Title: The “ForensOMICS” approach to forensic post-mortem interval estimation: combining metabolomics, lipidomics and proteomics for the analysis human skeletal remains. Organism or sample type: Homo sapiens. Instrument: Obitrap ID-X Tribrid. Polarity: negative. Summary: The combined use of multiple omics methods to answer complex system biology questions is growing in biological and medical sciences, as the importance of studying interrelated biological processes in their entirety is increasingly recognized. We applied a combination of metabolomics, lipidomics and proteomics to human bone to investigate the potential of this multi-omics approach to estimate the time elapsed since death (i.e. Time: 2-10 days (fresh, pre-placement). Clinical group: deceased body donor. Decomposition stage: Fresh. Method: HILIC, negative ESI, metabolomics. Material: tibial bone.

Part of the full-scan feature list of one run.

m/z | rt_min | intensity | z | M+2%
869.633 | 5.01 | 3.9e4 | - | -
445.258 | 5.03 | 1.5e5 | - | -
673.523 | 5.03 | 9.9e4 | 1 | -
465.429 | 5.03 | 9.7e4 | 1 | -
609.450 | 5.03 | 7.3e4 | 1 | -
642.484 | 5.03 | 7.0e4 | - | -
842.599 | 5.03 | 5.9e4 | - | -
839.586 | 5.04 | 7.7e4 | - | -
675.481 | 5.05 | 5.0e4 | - | -
832.636 | 5.06 | 6.0e4 | - | -
598.284 | 5.07 | 4.0e4 | - | -
1077.702 | 5.09 | 4.1e4 | - | -
1060.694 | 5.10 | 4.3e4 | - | -
1111.873 | 5.10 | 3.9e4 | 1 | -
847.588 | 5.11 | 1.5e5 | - | -
699.539 | 5.11 | 1.3e5 | 1 | -
968.667 | 5.11 | 7.1e4 | - | -
915.576 | 5.11 | 5.9e4 | 1 | -
820.566 | 5.11 | 5.8e4 | - | -
412.121 | 5.11 | 5.8e4 | - | -
815.575 | 5.11 | 4.1e4 | - | -
942.652 | 5.13 | 3.9e4 | 1 | -
993.681 | 5.14 | 2.0e5 | - | -
848.591 | 5.14 | 9.4e4 | - | -
637.466 | 5.14 | 7.6e4 | - | -
864.620 | 5.14 | 4.7e4 | - | -
1033.677 | 5.14 | 4.1e4 | - | -
889.661 | 5.15 | 5.7e4 | 1 | -
992.190 | 5.16 | 4.9e4 | 1 | -
871.180 | 5.16 | 4.1e4 | 1 | -
894.202 | 5.17 | 1.7e5 | 1 | 69
867.183 | 5.17 | 1.2e5 | 1 | 97
665.496 | 5.17 | 6.0e4 | - | -
829.616 | 5.17 | 4.5e4 | - | -
1062.711 | 5.17 | 4.1e4 | - | -
873.604 | 5.18 | 1.5e5 | - | -
491.445 | 5.18 | 1.1e5 | - | -
841.598 | 5.18 | 7.3e4 | - | -
941.590 | 5.19 | 6.0e4 | - | -
870.182 | 5.20 | 6.8e4 | - | -
991.189 | 5.20 | 4.2e4 | - | -
831.633 | 5.21 | 9.6e4 | - | -
874.607 | 5.21 | 8.1e4 | - | -
1042.690 | 5.21 | 6.0e4 | - | -
751.570 | 5.23 | 2.1e5 | 1 | -
1039.692 | 5.23 | 1.6e5 | 1 | 61
967.665 | 5.23 | 1.0e5 | - | -
895.610 | 5.23 | 7.9e4 | - | -
1067.793 | 5.23 | 7.1e4 | 1 | -
1061.708 | 5.23 | 4.9e4 | - | -
1066.708 | 5.23 | 4.8e4 | 1 | -
739.533 | 5.23 | 4.7e4 | - | -
994.684 | 5.25 | 1.4e5 | - | -
866.601 | 5.25 | 5.5e4 | - | -
617.453 | 5.25 | 4.7e4 | - | -
627.482 | 5.27 | 1.9e5 | 1 | -
896.611 | 5.27 | 7.5e4 | - | -
663.482 | 5.27 | 6.7e4 | 1 | -
492.448 | 5.27 | 4.7e4 | - | -
505.330 | 5.27 | 8.2e4 | 1 | -
757.560 | 5.27 | 7.3e4 | 1 | -
659.508 | 5.27 | 5.0e4 | 1 | -
673.523 | 5.28 | 1.1e5 | - | -
855.506 | 5.28 | 9.9e4 | 1 | -
459.325 | 5.28 | 9.6e4 | 1 | -
787.519 | 5.29 | 2.3e5 | 1 | 13
873.666 | 5.30 | 5.0e4 | - | -
660.467 | 5.31 | 7.2e4 | - | -
598.458 | 5.32 | 7.6e4 | 1 | -
625.466 | 5.32 | 7.3e4 | - | -
923.493 | 5.32 | 5.8e4 | - | -
870.593 | 5.32 | 5.2e4 | - | -
674.527 | 5.32 | 4.9e4 | - | -
783.469 | 5.34 | 8.2e4 | 1 | 33
659.464 | 5.35 | 1.6e5 | - | -
1179.733 | 5.35 | 1.2e5 | 1 | 29
661.463 | 5.35 | 5.4e4 | - | -
859.590 | 5.35 | 4.1e4 | - | -
1017.682 | 5.39 | 8.3e4 | - | -
1063.725 | 5.39 | 5.6e4 | 1 | -
759.537 | 5.39 | 5.4e4 | - | -
878.602 | 5.39 | 5.3e4 | - | -
699.538 | 5.40 | 1.3e5 | 1 | -
810.487 | 5.40 | 1.1e5 | - | -
689.498 | 5.42 | 5.9e4 | - | -
763.495 | 5.42 | 5.8e4 | - | -
517.460 | 5.42 | 5.3e4 | - | -
809.485 | 5.43 | 1.8e5 | - | -
652.485 | 5.43 | 1.2e5 | - | -
747.514 | 5.43 | 4.8e4 | - | -
813.534 | 5.44 | 2.0e5 | 1 | 17
881.521 | 5.44 | 8.6e4 | 1 | -
1018.683 | 5.44 | 7.7e4 | - | -
685.522 | 5.44 | 5.7e4 | - | -
687.481 | 5.45 | 1.5e5 | 1 | -
605.476 | 5.45 | 6.2e4 | - | -
734.520 | 5.45 | 5.0e4 | - | -
793.543 | 5.45 | 4.2e4 | - | -
949.508 | 5.45 | 4.2e4 | - | -
1059.693 | 5.45 | 4.1e4 | - | -
735.521 | 5.45 | 4.1e4 | - | -
819.633 | 5.46 | 5.4e4 | 1 | -
1191.765 | 5.46 | 4.5e4 | - | -
765.548 | 5.46 | 4.4e4 | 1 | -
877.601 | 5.47 | 8.7e4 | - | -
868.618 | 5.47 | 4.3e4 | - | -
781.579 | 5.48 | 1.4e5 | 1 | -
903.616 | 5.48 | 6.2e4 | - | -
751.533 | 5.48 | 6.2e4 | - | -
645.468 | 5.48 | 4.2e4 | - | -
709.524 | 5.49 | 5.1e4 | 1 | -
975.673 | 5.49 | 2.4e5 | - | -
479.372 | 5.49 | 1.3e5 | 1 | -
949.655 | 5.49 | 6.4e4 | - | -
966.650 | 5.49 | 5.1e4 | - | -
446.374 | 5.49 | 4.9e4 | - | -
727.533 | 5.50 | 4.6e4 | 1 | -
1043.696 | 5.50 | 4.1e4 | - | -
467.445 | 5.51 | 5.3e4 | - | -
767.473 | 5.51 | 4.5e4 | - | -
725.518 | 5.51 | 4.2e4 | - | -
482.331 | 5.52 | 3.9e4 | - | -
773.531 | 5.53 | 2.1e5 | 1 | 17
976.676 | 5.54 | 1.6e5 | - | -
904.618 | 5.54 | 4.2e4 | - | -
992.666 | 5.55 | 9.6e4 | - | -
671.486 | 5.55 | 5.7e4 | - | -
950.658 | 5.55 | 5.4e4 | - | -
650.866 | 5.55 | 4.1e4 | - | -
793.490 | 5.56 | 9.4e4 | 1 | -
812.594 | 5.56 | 4.4e4 | - | -
923.640 | 5.57 | 6.4e4 | - | -
840.619 | 5.57 | 5.7e4 | - | -
517.298 | 5.59 | 4.6e4 | - | -
785.555 | 5.60 | 5.2e4 | 1 | -
446.261 | 5.60 | 4.5e4 | - | -
825.606 | 5.60 | 4.3e4 | 1 | -
753.549 | 5.61 | 1.9e5 | 1 | -
706.532 | 5.61 | 1.2e5 | - | -
599.466 | 5.61 | 8.8e4 | 1 | -
721.523 | 5.61 | 5.9e4 | - | -
765.459 | 5.61 | 4.5e4 | 1 | -
1069.680 | 5.61 | 4.1e4 | - | -
827.587 | 5.63 | 9.5e4 | - | -
526.446 | 5.64 | 1.5e5 | 1 | -
668.472 | 5.64 | 9.9e4 | - | -
777.549 | 5.64 | 7.3e4 | 1 | -
819.559 | 5.64 | 5.5e4 | 1 | -
641.453 | 5.64 | 5.1e4 | 1 | -
811.590 | 5.65 | 8.6e4 | - | -
933.662 | 5.65 | 5.2e4 | - | -
543.436 | 5.65 | 4.4e4 | - | -
513.333 | 5.65 | 3.9e4 | - | -
774.376 | 5.65 | 3.9e4 | - | -
853.601 | 5.66 | 1.3e5 | - | -
828.590 | 5.66 | 5.2e4 | - | -
779.564 | 5.67 | 2.0e5 | - | -
582.878 | 5.67 | 6.3e4 | - | -
899.635 | 5.67 | 5.8e4 | - | -
370.158 | 5.68 | 4.1e4 | - | -
854.603 | 5.70 | 8.5e4 | - | -
943.664 | 5.70 | 5.2e4 | 1 | -
446.904 | 5.70 | 1.0e5 | - | -
667.469 | 5.70 | 6.0e4 | - | -
721.548 | 5.71 | 2.4e5 | 1 | -
837.606 | 5.71 | 1.2e5 | 1 | -
694.488 | 5.71 | 1.2e5 | - | -
845.576 | 5.71 | 6.5e4 | - | -
791.475 | 5.71 | 5.0e4 | - | -
833.573 | 5.71 | 4.5e4 | - | -
829.584 | 5.71 | 4.1e4 | - | -
793.580 | 5.72 | 8.3e4 | - | -
735.539 | 5.72 | 6.9e4 | - | -
769.580 | 5.72 | 4.2e4 | 1 | -
703.513 | 5.73 | 1.8e5 | 1 | -
846.578 | 5.74 | 3.9e4 | - | -
409.309 | 5.75 | 7.3e4 | 1 | -
893.631 | 5.75 | 4.5e4 | - | -
552.461 | 5.77 | 1.6e5 | 1 | -
867.617 | 5.77 | 7.0e4 | - | -
665.497 | 5.77 | 6.1e4 | - | -
569.451 | 5.77 | 5.1e4 | 1 | -
666.438 | 5.77 | 5.1e4 | 1 | -
542.433 | 5.77 | 4.5e4 | - | -
922.667 | 5.77 | 4.5e4 | - | -
723.539 | 5.78 | 5.3e4 | - | -
850.641 | 5.80 | 6.9e4 | - | -
795.596 | 5.81 | 1.8e5 | 1 | -
781.579 | 5.81 | 1.8e5 | 1 | -
833.649 | 5.81 | 8.0e4 | - | -
957.663 | 5.81 | 5.1e4 | - | -
841.615 | 5.82 | 1.9e5 | 1 | 18
819.596 | 5.82 | 1.0e5 | 1 | -
921.663 | 5.82 | 6.4e4 | - | -
803.564 | 5.82 | 6.3e4 | 1 | -
1048.734 | 5.82 | 4.8e4 | - | -
750.558 | 5.82 | 3.9e4 | - | -
780.567 | 5.83 | 1.1e5 | - | -
835.531 | 5.83 | 1.1e5 | 1 | -
667.513 | 5.83 | 4.8e4 | - | -
